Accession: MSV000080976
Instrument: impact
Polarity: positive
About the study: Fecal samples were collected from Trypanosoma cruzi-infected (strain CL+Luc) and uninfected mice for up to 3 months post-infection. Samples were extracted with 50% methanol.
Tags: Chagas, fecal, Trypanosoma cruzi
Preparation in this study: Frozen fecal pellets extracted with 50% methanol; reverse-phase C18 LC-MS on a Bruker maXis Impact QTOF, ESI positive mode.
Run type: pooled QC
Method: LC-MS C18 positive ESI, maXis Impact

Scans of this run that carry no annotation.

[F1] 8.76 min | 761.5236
INTENSE [>30%] | 99.0852,103.0447,117.0955,175.1360,419.2288,477.2659,535.3045,593.3509,709.4370,757.9882,758.5068,759.0079,759.5209,759.8574

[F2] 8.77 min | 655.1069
INTENSE [>30%] | 87.0483,117.0945,133.0905,157.1270,175.1358,233.1787,389.2536,447.2959,505.3359,569.3195,595.3929,595.7352,653.0513,653.3954

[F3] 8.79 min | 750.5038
INTENSE [>30%] | 750.4956
MODERATE [5-30%] | 747.4869,747.8179,748.1558,748.4932
FAINT [<5%] | 87.0492,99.0859,115.0795,117.0952,175.1380,186.1290,233.1796,433.2463,748.8232

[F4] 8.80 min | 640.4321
INTENSE [>30%] | 87.0485,115.0802,117.0942,133.0912,157.1062,157.1249,175.1373,177.1193,233.1776,313.2026,389.2572,638.0703,638.3878,638.7236

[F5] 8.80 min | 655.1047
INTENSE [>30%] | 655.0958
MODERATE [5-30%] | 117.0954,157.1287,175.1353,233.1761,389.2557,447.2945,505.3367,621.4167
FAINT [<5%] | 108.0912,115.0794,563.3800,653.0607,653.3924

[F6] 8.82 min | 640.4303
INTENSE [>30%] | 87.0471,108.0875,117.0956,133.0884,175.1359,233.1727,371.2500,389.2553,447.2900,505.3394,563.3691,638.3780,638.4120,638.7156

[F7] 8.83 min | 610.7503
INTENSE [>30%] | 87.0505,115.0787,117.0950,133.0897,175.1369,389.2545,407.1917,418.2435,447.2575,495.2761,505.3420,563.3833,608.0449,608.3848

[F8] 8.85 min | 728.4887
INTENSE [>30%] | 728.4806
MODERATE [5-30%] | 117.0964,175.1374
FAINT [<5%] | 99.0853,108.0905,115.0793,137.1111,157.1265,186.1259,233.1770,331.2141,389.2542,447.2890,699.4784

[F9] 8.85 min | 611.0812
INTENSE [>30%] | 87.0472,89.0635,99.0847,117.0945,133.0900,175.1351,331.2121,389.2546,407.1902,437.2387,608.0508,608.3845,609.0488,609.3530

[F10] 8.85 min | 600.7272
INTENSE [>30%] | 600.7187
MODERATE [5-30%] | 87.0484,115.0783,117.0955,133.0894,175.1353,331.2122,389.2519,447.2958,505.3250,597.0604,597.3923
FAINT [<5%] | 99.0840,157.1271

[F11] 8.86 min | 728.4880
INTENSE [>30%] | 728.4820
MODERATE [5-30%] | 117.0960,175.1377
FAINT [<5%] | 87.0489,99.0851,108.0909,115.0802,157.1258,186.1283,233.1799,389.2511,447.3001,563.3797,699.4821

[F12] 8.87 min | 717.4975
INTENSE [>30%] | 99.0858,117.0598,117.0944,175.1358,233.1757,306.2850,389.2496,447.2598,505.3054,563.3420,621.3875,679.4243,714.4722,714.9898
